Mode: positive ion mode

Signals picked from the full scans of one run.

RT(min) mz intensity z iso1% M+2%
4.04 707.929 2.5e4 - - -
4.04 570.529 2.0e4 - - -
4.04 712.195 1.6e4 - - -
4.04 579.134 1.3e4 1 57 -
4.04 582.532 1.3e4 - - -
4.04 939.199 1.2e4 - - -
4.04 708.910 1.2e4 - - -
4.04 708.177 1.2e4 - - -
4.04 579.932 9.9e3 - - -
4.04 575.932 9.6e3 - - -
4.04 567.326 6.8e3 - - -
4.04 208.943 5.1e3 - - -
4.04 948.585 4.8e4 3 155 -
4.04 718.685 4.5e4 - - -
4.04 950.238 3.6e4 3 134 -
4.04 573.362 3.2e4 - - -
4.04 579.543 3.2e4 - - -
4.04 572.960 3.1e4 - - -
4.04 586.962 2.4e4 - - -
4.04 953.870 1.6e4 3 90 -
4.04 951.896 1.5e4 3 125 -
4.04 719.667 1.4e4 2 87 -
4.04 721.419 1.3e4 2 49 -
4.04 581.535 1.3e4 - - -
4.04 719.916 1.3e4 - - -
4.04 583.531 9.3e3 - - -
4.04 584.336 8.6e3 - - -
4.04 576.129 7.1e3 - - -
4.05 585.776 6.8e4 - - -
4.05 963.262 5.7e4 3 151 -
4.05 727.711 5.6e4 - - -
4.05 581.969 5.4e4 - - -
4.05 729.689 5.0e4 - - -
4.05 582.958 4.7e4 1 51 -
4.05 582.166 4.4e4 - - -
4.05 582.759 4.1e4 - - -
4.05 728.947 4.1e4 2 82 -
4.05 964.917 3.9e4 3 139 -
4.05 587.759 3.5e4 - - -
4.05 583.155 3.4e4 - - -
4.05 722.949 3.0e4 2 47 -
4.05 579.331 2.2e4 1 43 -
4.05 966.902 2.1e4 - - -
4.05 582.367 1.9e4 - - -
4.05 723.201 1.8e4 - - -
4.05 721.168 1.7e4 - - -
4.05 968.216 1.6e4 3 149 -
4.05 730.921 1.5e4 - - -
4.05 590.336 1.3e4 - - -
4.05 587.937 1.2e4 - - -
4.05 588.737 1.2e4 - - -
4.05 488.632 1.2e4 - - -
4.05 584.934 8.9e3 - - -
4.05 272.933 7.9e3 - - -
4.05 590.771 6.0e4 - - -
4.05 738.715 6.0e4 - - -
4.05 977.938 5.4e4 3 178 -
4.05 591.763 5.3e4 - - -
4.05 979.592 4.9e4 3 128 -
4.05 590.976 4.8e4 - - -
4.05 739.954 4.6e4 - - -
4.05 596.567 4.0e4 - - -
4.05 591.561 3.9e4 - - -
4.05 733.953 3.2e4 - - -
4.05 588.354 3.0e4 - - -
4.05 595.765 2.6e4 - - -
4.05 597.342 2.5e4 - - -
4.05 981.578 2.5e4 - - -
4.05 607.564 2.3e4 - - -
4.05 588.136 2.2e4 1 52 -
4.05 732.169 1.9e4 - - -
4.05 732.422 1.8e4 - - -
4.05 580.755 1.7e4 - - -
4.05 597.542 1.6e4 - - -
4.05 982.885 1.6e4 3 156 -
4.05 600.141 1.5e4 - - -
4.05 499.803 1.5e4 - - -
4.05 596.742 1.5e4 - - -
4.05 730.673 1.4e4 2 97 -
4.05 496.971 1.3e4 - - -
4.05 592.336 1.1e4 - - -
4.05 731.914 1.1e4 - - -
4.05 492.468 9.0e3 - - -
4.05 584.736 8.9e3 - - -
4.06 740.697 4.9e4 - - -
4.06 740.948 4.4e4 - - -
4.06 599.375 4.3e4 - - -
4.06 591.963 4.2e4 - - -
4.06 600.768 4.2e4 - - -
4.06 596.942 2.8e4 1 45 -
4.06 606.150 2.7e4 - - -
4.06 585.963 2.5e4 - - -
4.06 743.180 2.5e4 2 65 -
4.06 996.244 2.3e4 - - -
4.06 616.367 2.3e4 - - -
4.06 616.176 2.2e4 - - -
4.06 743.426 2.1e4 2 52 -
4.06 580.556 2.1e4 - - -
4.06 741.927 2.1e4 - - -
4.06 599.144 1.7e4 - - -
4.06 588.538 1.6e4 - - -
4.06 498.809 1.6e4 - - -
4.06 741.676 1.5e4 - - -
4.06 498.979 1.3e4 - - -
4.06 714.432 1.2e4 - - -
4.06 601.143 1.1e4 - - -
4.06 734.927 1.1e4 - - -
4.06 139.988 8.1e3 - - -
4.06 599.578 6.7e4 - - -
4.06 992.611 6.3e4 3 156 -
4.06 751.702 5.8e4 - - -
4.06 600.570 5.6e4 - - -
4.06 750.961 5.3e4 - - -
4.06 599.780 4.9e4 - - -
4.06 994.267 4.4e4 3 144 -
4.06 605.961 4.4e4 - - -
4.06 751.451 4.0e4 2 108 -
4.06 604.570 3.9e4 - - -
4.06 754.184 3.4e4 - - -
4.06 594.772 3.1e4 - - -
4.06 744.956 3.0e4 - - -
4.06 754.436 2.7e4 - - -
4.06 506.147 2.5e4 - - -
4.06 752.938 2.3e4 - - -
4.06 589.359 2.3e4 - - -
4.06 998.231 2.2e4 - - -
4.06 506.314 2.1e4 - - -
4.06 601.344 2.0e4 1 52 -
4.06 996.581 2.0e4 - - -
4.06 745.213 1.9e4 - - -
4.06 503.477 1.9e4 - - -
4.06 753.930 1.8e4 - - -
4.06 995.922 1.8e4 - - -
4.06 606.348 1.7e4 - - -
4.06 752.686 1.6e4 2 106 -
4.06 605.546 1.6e4 - - -
4.06 507.806 1.5e4 - - -
4.06 504.304 1.5e4 - - -
4.06 503.646 1.5e4 - - -
4.06 602.544 1.4e4 - - -
4.07 761.968 5.8e4 - - -
4.07 614.178 5.7e4 - - -
4.07 762.458 4.7e4 2 102 -
4.07 513.654 4.6e4 - - -
4.07 514.482 4.0e4 - - -
4.07 613.378 3.8e4 - - -
4.07 765.441 3.5e4 - - -
4.07 514.316 3.2e4 3 117 -
4.07 614.553 3.1e4 1 55 70
4.07 601.770 3.0e4 - - -
4.07 616.756 2.9e4 - - -
4.07 513.822 2.9e4 - - -
4.07 511.645 2.9e4 - - -
4.07 515.140 2.8e4 - - -
4.07 765.694 2.6e4 - - -
4.07 755.965 2.6e4 - - -
4.07 515.309 2.6e4 - - -
4.07 510.647 2.5e4 - - -
4.07 763.209 2.4e4 - - -
4.07 512.997 2.2e4 - - -
4.07 617.758 2.2e4 - - -
4.07 513.999 1.8e4 - - -
4.07 615.156 1.7e4 - - -
4.07 763.692 1.6e4 2 127 -
4.07 765.945 1.2e4 - - -
4.07 611.151 1.1e4 - - -
4.07 617.386 6.8e4 - - -
4.07 762.703 6.1e4 - - -
4.07 609.372 6.1e4 1 61 -
4.07 618.383 5.1e4 - - -
4.07 612.384 4.4e4 - - -
4.07 776.200 3.8e4 - - -
4.07 766.970 3.6e4 - - -
4.07 776.450 3.4e4 - - -
4.07 625.557 3.2e4 - - -
4.07 618.958 2.6e4 1 58 -
4.07 510.814 2.3e4 - - -
4.07 517.503 2.3e4 - - -
4.07 763.945 2.2e4 - - -
4.07 623.957 1.9e4 - - -
4.07 517.158 1.6e4 - - -
4.07 615.353 1.4e4 - - -
4.08 773.714 6.1e4 - - -
4.08 622.981 5.9e4 - - -
4.08 521.821 5.8e4 3 51 -
4.08 621.194 5.8e4 - - -
4.08 772.973 5.8e4 - - -
4.08 521.655 5.6e4 - - -
4.08 520.823 5.2e4 3 113 -
4.08 773.966 4.9e4 - - -
4.08 622.185 4.8e4 - - -
4.08 630.993 4.8e4 - - -
4.08 518.154 4.6e4 - - -
4.08 623.359 4.6e4 1 63 55
4.08 520.168 4.3e4 - - -
4.08 517.985 4.2e4 3 66 -
4.08 617.590 3.7e4 - - -
4.08 623.758 3.5e4 - - -
4.08 518.982 3.2e4 - - -
4.08 610.574 3.1e4 - - -
